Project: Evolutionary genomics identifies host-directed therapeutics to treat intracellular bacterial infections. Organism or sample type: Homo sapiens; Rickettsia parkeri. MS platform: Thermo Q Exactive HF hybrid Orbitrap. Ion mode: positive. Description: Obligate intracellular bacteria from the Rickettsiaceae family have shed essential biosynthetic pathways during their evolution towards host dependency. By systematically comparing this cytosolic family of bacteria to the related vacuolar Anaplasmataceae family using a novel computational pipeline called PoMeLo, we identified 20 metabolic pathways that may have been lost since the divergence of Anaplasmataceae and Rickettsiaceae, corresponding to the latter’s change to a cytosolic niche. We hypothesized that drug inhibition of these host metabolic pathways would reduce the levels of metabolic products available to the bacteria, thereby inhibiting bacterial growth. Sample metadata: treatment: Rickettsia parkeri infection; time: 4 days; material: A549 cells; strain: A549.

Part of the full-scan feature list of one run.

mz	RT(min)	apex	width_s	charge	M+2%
765.4914	5.19	1.4e6	2	-	-
1450.0849	5.19	8.2e6	2	1	-
759.7516	5.19	5.5e6	8	1	-
1529.1438	5.19	3.3e6	6	-	-
1572.1186	5.19	3.2e6	4	-	-
1501.1375	5.20	5.7e6	4	-	-
724.5273	5.20	5.3e6	5	1	-
1575.1486	5.20	3.3e6	4	-	-
454.4617	5.20	2.1e6	3	-	-
549.4871	5.21	5.2e6	4	-	-
702.5421	5.21	2.8e6	5	-	-
758.9298	5.21	2.6e6	4	-	-
710.5121	5.22	5.1e6	4	-	-
1555.1531	5.22	2.3e6	6	-	-
1430.0198	5.22	4.5e6	2	1	-
723.5627	5.22	2.4e6	4	-	-
1573.1240	5.22	2.3e6	7	1	-
1422.0794	5.23	3.3e6	4	1	-
842.6317	5.23	2.9e6	4	-	-
1533.1081	5.23	1.8e6	2	-	-
1576.1682	5.24	8.2e6	4	1	61
1479.1287	5.24	7.0e6	6	1	-
599.5034	5.24	4.6e6	4	-	-
1472.0700	5.24	4.1e6	3	1	-
1480.0374	5.24	3.6e6	4	1	-
1406.0266	5.24	3.0e6	8	1	-
1528.0528	5.24	2.3e6	2	1	-
781.5939	5.24	2.2e6	6	-	-
930.6066	5.24	1.1e7	4	1	-
1506.1411	5.24	5.2e6	6	-	-
802.5588	5.24	2.5e6	4	-	-
653.5500	5.24	2.3e6	4	-	-
1556.1501	5.24	2.2e6	5	-	-
1513.1351	5.24	1.8e6	2	-	-
913.5798	5.24	1.6e6	3	-	-
1456.0373	5.25	6.5e6	4	1	-
1433.0441	5.25	2.8e6	3	-	-
1580.1738	5.25	1.3e6	2	-	-
1593.1657	5.26	2.0e6	3	-	-
806.5675	5.26	1.9e6	5	-	-
800.5419	5.26	1.8e6	3	-	-
575.5035	5.26	5.0e6	10	1	-
1424.1033	5.26	3.6e6	3	1	-
784.1805	5.26	3.0e6	3	3	-
1506.0494	5.26	2.6e6	3	-	-
728.5585	5.26	2.5e6	5	-	-
760.5342	5.27	2.1e6	4	-	-
1534.1510	5.27	1.6e6	4	-	-
1412.1096	5.27	1.4e6	2	-	-
1482.0508	5.28	6.8e6	6	1	-
1432.1021	5.28	2.4e6	3	-	-
603.5348	5.29	1.1e7	5	1	-
889.5801	5.29	1.0e7	6	1	17
1408.1120	5.29	8.4e6	4	1	-
1579.0782	5.29	2.6e6	4	1	-
716.4839	5.29	2.1e6	4	-	-
301.7949	5.29	1.0e7	4	-	-
863.5647	5.29	9.3e6	5	1	17
1458.1186	5.29	8.1e6	4	1	-
1511.1726	5.29	8.0e6	4	1	-
1537.1891	5.29	5.5e6	4	1	48
1445.1648	5.29	3.7e6	3	1	39
909.6160	5.29	2.7e6	6	-	-
785.8329	5.29	2.6e6	4	-	-
1535.1496	5.29	2.4e6	5	-	-
692.8951	5.29	1.7e6	2	-	-
731.6090	5.29	1.6e6	4	-	-
626.5230	5.29	1.4e6	3	-	-
1574.1296	5.29	1.4e6	3	-	-
752.6072	5.30	1.1e7	4	-	-
1438.1227	5.30	9.1e6	4	1	42
1462.1209	5.30	6.9e6	5	1	-
1384.1121	5.30	6.3e6	4	1	43
1469.1545	5.30	2.5e6	3	1	-
736.5276	5.30	2.5e6	12	-	-
758.1975	5.30	2.0e6	2	-	-
1383.0628	5.30	1.9e6	3	-	-
908.6132	5.31	9.6e6	5	-	-
1493.1367	5.31	5.7e6	4	-	-
625.5195	5.31	3.3e6	6	-	-
1499.1763	5.31	2.5e6	3	-	-
1550.1454	5.33	1.2e7	10	1	-
838.5596	5.33	7.2e6	4	-	-
1534.1096	5.33	7.0e6	5	1	-
771.6013	5.33	2.6e6	3	-	-
1441.0785	5.33	2.4e6	2	-	-
1565.1708	5.33	1.7e6	3	-	-
1514.0575	5.33	7.5e6	3	1	-
1512.1198	5.33	5.8e6	2	1	-
1411.1267	5.33	3.0e6	4	-	-
1438.0304	5.33	2.1e6	2	1	-
1494.0831	5.34	7.5e6	2	1	-
777.5478	5.34	5.4e6	6	1	-
1571.1711	5.34	2.4e6	5	-	-
732.5882	5.34	1.6e6	3	-	-
1532.0999	5.35	1.1e7	4	1	-
1506.0839	5.35	9.9e6	4	1	70
1496.0419	5.35	5.5e6	4	1	64
1558.1360	5.35	3.2e6	4	-	-
839.5629	5.35	3.2e6	5	-	-
607.5086	5.35	2.4e6	4	-	-
784.9824	5.35	1.8e6	2	-	-
894.6062	5.35	1.4e6	5	-	-
1562.0763	5.35	1.4e6	3	-	-
1464.0347	5.35	8.5e6	4	1	-
1465.1460	5.35	8.0e6	6	-	-
1446.0304	5.35	5.2e6	3	1	-
1445.0794	5.35	1.5e6	3	-	-
730.5405	5.35	1.5e6	3	-	-
1456.0692	5.36	3.2e6	2	-	-
1466.0864	5.37	9.7e6	3	1	52
1520.1067	5.37	3.0e6	3	1	-
1563.0813	5.37	2.1e6	3	-	-
301.7885	5.38	1.1e7	2	-	-
1510.1590	5.38	9.7e6	5	-	-
1482.0837	5.38	7.4e6	5	1	-
1414.0427	5.38	3.2e6	4	1	-
719.5029	5.38	3.0e6	4	-	-
802.5589	5.38	2.2e6	12	-	-
1416.0788	5.38	6.6e6	3	1	39
822.6003	5.38	6.6e6	9	1	-
1509.1175	5.38	4.4e6	6	-	-
784.6693	5.38	4.2e6	4	-	-
1470.0898	5.38	1.5e6	3	-	-
716.9039	5.38	1.3e6	4	-	-
1526.1504	5.39	1.2e7	12	1	-
1490.1581	5.39	1.1e7	4	1	-
1432.1078	5.39	6.6e6	3	1	-
786.6349	5.39	2.0e6	3	-	-
557.4935	5.39	1.7e6	3	-	-
784.1807	5.39	1.5e6	5	-	-
1485.1450	5.40	1.0e7	4	-	-
1556.1679	5.40	6.5e6	6	1	-
1493.1146	5.40	4.1e6	3	-	-
718.2117	5.40	2.8e6	4	1	-
709.5391	5.40	2.1e6	2	-	-
719.9235	5.40	1.7e6	4	-	-
728.5219	5.40	3.5e6	4	-	-
524.5042	5.40	3.3e6	4	-	-
1582.1777	5.40	1.4e6	3	-	-
1460.1436	5.41	9.4e6	5	1	-
1540.1774	5.41	4.8e6	7	1	-
506.4932	5.41	1.4e6	4	-	-
1578.1811	5.42	6.2e6	6	1	53
1536.1748	5.42	8.6e6	4	1	-
631.5569	5.42	7.1e6	5	-	-
704.5581	5.43	1.0e7	4	1	-
891.5868	5.43	7.9e6	6	1	-
915.5953	5.43	1.9e6	7	-	-
1562.1875	5.44	4.2e6	3	1	65
762.5994	5.44	2.5e6	4	-	-
932.6220	5.44	9.7e6	8	1	-
976.6839	5.44	2.2e6	4	-	-
886.6328	5.44	1.8e6	5	-	-
226.6538	5.45	2.3e6	6	-	-
1466.1615	5.45	1.9e6	7	-	-
655.5657	5.45	1.7e6	6	-	-
226.9043	5.45	1.6e6	4	-	-
226.8985	5.45	1.4e6	4	-	-
751.5469	5.46	1.0e7	6	-	-
806.6047	5.46	2.7e6	5	1	-
226.6472	5.46	2.6e6	6	-	-
990.7001	5.46	1.7e6	4	-	-
520.5088	5.46	1.4e6	6	-	-
934.6319	5.46	2.5e6	8	-	-
720.6563	5.46	2.5e6	5	-	-
718.9064	5.47	3.9e6	4	-	-
717.4663	5.47	3.6e6	5	-	-
1566.1825	5.47	2.3e6	7	1	-
703.5751	5.47	1.7e6	4	-	-
754.5747	5.48	9.6e6	4	1	-
719.6726	5.48	6.7e6	4	-	-
723.9849	5.48	1.6e6	4	-	-
301.7882	5.48	5.9e6	4	-	-
719.9179	5.48	3.0e6	3	-	-
894.6069	5.48	2.0e6	2	-	-
776.6270	5.48	1.7e6	3	-	-
819.6947	5.48	1.6e6	3	-	-
577.5182	5.48	1.5e6	9	-	-
718.2267	5.49	5.9e6	5	1	-
1492.1621	5.49	5.2e6	4	-	-
692.5234	5.49	4.6e6	8	1	-
1564.0869	5.49	3.0e6	2	-	-
1449.1614	5.49	2.9e6	2	-	-
793.5566	5.49	2.7e6	14	-	-
755.5422	5.49	2.5e6	5	-	-
1424.1401	5.49	1.9e6	3	-	-
1538.1879	5.50	6.5e6	7	1	-
718.9429	5.50	3.5e6	5	1	-
777.5591	5.50	2.6e6	4	-	-
740.5563	5.50	2.1e6	12	-	-
1440.0487	5.50	1.7e6	4	-	-
1392.0788	5.50	6.6e6	2	1	47
1490.0579	5.50	2.2e6	3	-	-
1516.1720	5.51	5.2e6	7	1	-
704.5593	5.52	1.1e7	4	1	-
704.5226	5.52	6.1e6	5	1	-
1493.1166	5.52	2.0e6	4	-	-
1489.1801	5.52	1.1e7	4	-	-
583.5085	5.52	9.2e6	5	1	-
780.5895	5.52	8.9e6	5	1	-
1398.0346	5.52	6.2e6	4	1	51
1555.1878	5.52	5.5e6	6	-	-
1568.1662	5.52	4.5e6	5	1	-
1496.1113	5.52	2.7e6	3	1	-
825.6468	5.52	2.6e6	3	-	-
1559.1240	5.52	2.4e6	2	-	-
1418.0942	5.52	2.1e6	3	1	-
818.6058	5.53	8.7e6	8	-	-
840.5767	5.53	4.6e6	7	1	-
1467.0629	5.53	4.2e6	5	-	-
816.5673	5.53	2.3e6	6	-	-
1538.0811	5.53	2.1e6	3	1	-
1408.0751	5.54	3.7e6	4	1	-
484.2825	5.54	3.0e6	4	-	-
361.2736	5.54	2.8e6	5	-	-
1466.0635	5.54	2.8e6	5	-	-
364.2611	5.54	1.9e6	3	-	-
1424.0474	5.55	1.6e6	3	-	-
815.5642	5.55	7.9e6	5	-	-
734.9422	5.55	4.5e6	4	1	-
1561.1411	5.55	2.0e6	3	-	-
1534.1189	5.56	7.2e6	5	1	-
1194.8199	5.56	3.5e6	3	1	55
729.0419	5.56	2.1e6	2	-	-
1474.0631	5.57	1.1e7	3	1	-
734.9320	5.57	4.8e6	3	1	-
735.6982	5.57	4.6e6	3	-	-
1526.1412	5.57	2.6e6	4	-	-
835.6897	5.57	2.3e6	4	-	-
734.2542	5.57	1.9e6	2	-	-
1505.0709	5.57	1.6e6	3	-	-
733.4219	5.57	2.7e6	4	-	-
806.6038	5.57	2.2e6	3	-	-
882.6071	5.58	1.2e7	5	1	20
754.5398	5.58	7.9e6	4	1	-
865.5813	5.58	3.6e6	4	-	-
1425.0504	5.58	2.2e6	3	-	-
735.2191	5.58	1.6e6	3	-	-
730.5390	5.59	5.9e6	5	1	-
1435.0904	5.59	4.3e6	7	-	-
1533.1748	5.59	1.9e6	5	-	-
920.6218	5.60	1.1e7	3	1	-
844.6225	5.60	2.7e6	4	-	-
1500.0799	5.60	2.7e6	3	-	-
780.5543	5.60	2.2e6	5	-	-
782.6047	5.60	7.7e6	5	1	-
1503.1356	5.60	4.5e6	4	-	-
782.5670	5.60	2.7e6	6	-	-
1514.1198	5.60	2.6e6	2	-	-
765.5999	5.60	2.1e6	6	-	-
757.6249	5.60	1.9e6	3	-	-
1434.0890	5.61	5.3e6	5	-	-
1436.0959	5.61	2.3e6	6	-	-
760.9542	5.62	9.9e6	2	1	-
1466.1531	5.62	2.9e6	3	-	-
1558.1807	5.62	2.1e6	3	-	-
761.5230	5.62	9.4e6	7	-	-
760.1910	5.62	8.8e6	5	3	-
380.2838	5.62	3.5e6	5	-	-
761.7653	5.63	5.8e6	3	-	-
759.3761	5.63	5.8e6	5	1	-
760.2526	5.63	4.2e6	6	-	-
766.5182	5.63	3.2e6	5	1	-
754.7194	5.63	2.9e6	6	-	-
761.7792	5.64	1.1e7	5	1	-
760.9204	5.64	4.1e6	4	-	-
380.2983	5.64	2.5e6	5	-	-
1467.1556	5.64	2.3e6	4	-	-
761.6925	5.64	4.8e6	6	-	-
766.4770	5.64	3.8e6	7	-	-
380.0476	5.64	2.7e6	5	2	-
754.7602	5.65	4.6e6	6	-	-
380.0329	5.65	4.1e6	5	2	-
861.7061	5.65	3.6e6	8	-	-
847.6896	5.65	2.6e6	6	1	-
767.4958	5.65	1.9e6	5	-	-
755.7474	5.65	1.9e6	5	-	-
1461.1078	5.66	6.2e6	4	-	-
758.3566	5.66	1.9e6	5	-	-
606.5537	5.68	3.0e6	9	-	-
728.5499	5.68	2.0e6	4	-	-
1487.1208	5.69	8.1e6	13	1	-
1570.1787	5.69	8.1e6	4	1	-
1492.1657	5.69	4.0e6	3	1	-
1462.1107	5.69	3.0e6	6	-	-
731.5411	5.69	2.2e6	6	-	-
386.8014	5.69	1.6e6	3	-	-
301.7870	5.69	9.0e6	10	-	-
1580.1966	5.69	3.6e6	2	-	-
386.5378	5.69	1.9e6	3	-	-
386.7888	5.69	1.9e6	3	-	-
1576.1473	5.70	9.2e6	7	1	110
846.6371	5.71	6.7e6	4	1	-
1550.1901	5.71	5.0e6	3	-	-
786.9372	5.71	2.8e6	2	-	-
746.5665	5.71	2.3e6	6	-	-
731.5778	5.71	2.2e6	4	-	-
780.4363	5.72	2.3e6	5	-	-
1532.1905	5.72	8.3e6	5	-	-
1518.1842	5.72	7.2e6	3	1	-
605.5502	5.72	5.7e6	10	-	-
804.5747	5.72	5.7e6	5	1	-
734.5986	5.72	4.2e6	5	-	-
808.5828	5.72	3.7e6	9	-	-
887.7228	5.72	3.2e6	6	-	-
873.7043	5.72	3.1e6	7	-	-
844.6529	5.72	2.5e6	3	-	-
393.0548	5.72	2.0e6	3	-	-
393.0419	5.72	1.9e6	3	-	-
828.5716	5.72	1.4e6	3	-	-
785.3310	5.73	8.5e6	4	1	-
730.5750	5.73	4.8e6	5	-	-
1559.2058	5.73	4.2e6	7	-	-
787.1909	5.73	4.1e6	8	3	-
1498.1206	5.73	3.9e6	3	1	55
792.7988	5.73	3.8e6	3	-	-
780.4773	5.73	3.4e6	3	-	-
882.6064	5.73	1.5e6	3	-	-
786.2526	5.74	2.6e6	9	-	-
393.2929	5.74	1.8e6	5	-	-
1525.1401	5.74	3.3e6	3	-	-
676.5267	5.74	2.5e6	3	-	-
839.6292	5.74	1.9e6	4	-	-
826.6236	5.74	1.8e6	2	-	-
1568.2033	5.74	1.3e6	4	-	-
788.8599	5.75	4.1e6	5	-	-
788.0133	5.75	3.0e6	2	-	-
264.2685	5.76	1.9e6	2	-	-
1524.1406	5.76	3.8e6	4	-	-
864.6391	5.76	1.9e6	7	-	-
1534.1820	5.77	8.0e6	5	1	-
674.5115	5.77	2.9e6	4	-	-
761.5082	5.77	2.7e6	3	-	-
784.5845	5.77	2.6e6	6	-	-
1509.1658	5.77	2.6e6	4	-	-
743.5769	5.77	2.0e6	4	-	-
782.5690	5.77	1.8e6	2	-	-
760.9632	5.77	1.7e6	3	-	-
782.6058	5.78	9.0e6	10	1	-
733.6251	5.78	8.0e6	4	1	-
785.5881	5.78	2.1e6	6	-	-
609.5250	5.78	1.4e6	3	-	-
1511.1225	5.78	5.0e6	4	-	-
757.5933	5.78	3.8e6	7	-	-
788.0010	5.78	2.0e6	4	-	-
1583.2175	5.79	7.5e6	7	-	-
1529.1651	5.79	6.8e6	2	-	-
702.5406	5.79	6.1e6	9	1	-
1562.1517	5.79	5.3e6	4	1	-
1545.2018	5.79	4.3e6	7	-	-
632.5695	5.79	3.1e6	6	-	-
840.5754	5.79	2.6e6	5	-	-
795.5719	5.79	2.2e6	6	-	-
888.6478	5.80	5.7e6	5	-	-
892.5989	5.80	3.0e6	4	-	-
1518.0899	5.80	2.2e6	2	-	-
1543.1915	5.80	1.8e6	2	-	-
728.6041	5.80	1.7e6	3	-	-
1580.1954	5.80	7.6e6	5	1	-
802.5739	5.80	3.6e6	5	1	-
813.0336	5.80	1.5e6	4	-	-
757.6254	5.80	1.4e6	2	-	-
1468.0730	5.81	6.8e6	3	1	-
631.5658	5.81	5.9e6	6	-	-
1478.1154	5.82	6.9e6	4	-	-
1480.1289	5.82	3.9e6	3	-	-
889.6517	5.82	3.9e6	4	1	-
1489.1364	5.82	2.1e6	6	-	-
1542.1848	5.82	1.7e6	2	-	-
809.6558	5.82	6.4e6	9	1	-
891.5967	5.82	4.6e6	6	-	-
1544.1959	5.82	4.4e6	6	-	-
844.6544	5.82	2.4e6	7	-	-
1513.1390	5.83	9.2e6	5	1	36
1560.1994	5.83	8.1e6	6	1	58
1444.0739	5.83	6.8e6	4	1	50
582.5092	5.83	3.4e6	7	-	-
1586.2072	5.83	2.5e6	5	1	-
482.4935	5.83	2.1e6	4	-	-
1500.1335	5.83	1.9e6	3	-	-
1570.2101	5.83	1.8e6	5	1	-
819.6544	5.83	1.7e6	4	-	-
1419.0629	5.83	1.4e6	2	-	-
688.5273	5.84	8.0e6	5	1	-
1479.1200	5.84	5.1e6	7	-	-
1533.1733	5.84	3.6e6	5	-	-
564.5349	5.84	1.9e6	4	-	-
734.5671	5.84	7.8e6	9	-	-
1492.1486	5.84	5.5e6	4	1	-
1508.0826	5.84	4.7e6	5	1	-
764.5591	5.84	2.0e6	7	-	-
805.6432	5.84	2.0e6	3	-	-
1474.1171	5.84	2.0e6	3	-	-
718.8944	5.84	1.3e6	2	-	-
756.5549	5.85	2.7e6	8	-	-
1418.0598	5.85	2.1e6	4	-	-
843.5936	5.85	1.9e6	7	-	-
733.5578	5.85	1.7e6	10	-	-
1568.1974	5.85	1.2e6	4	-	-
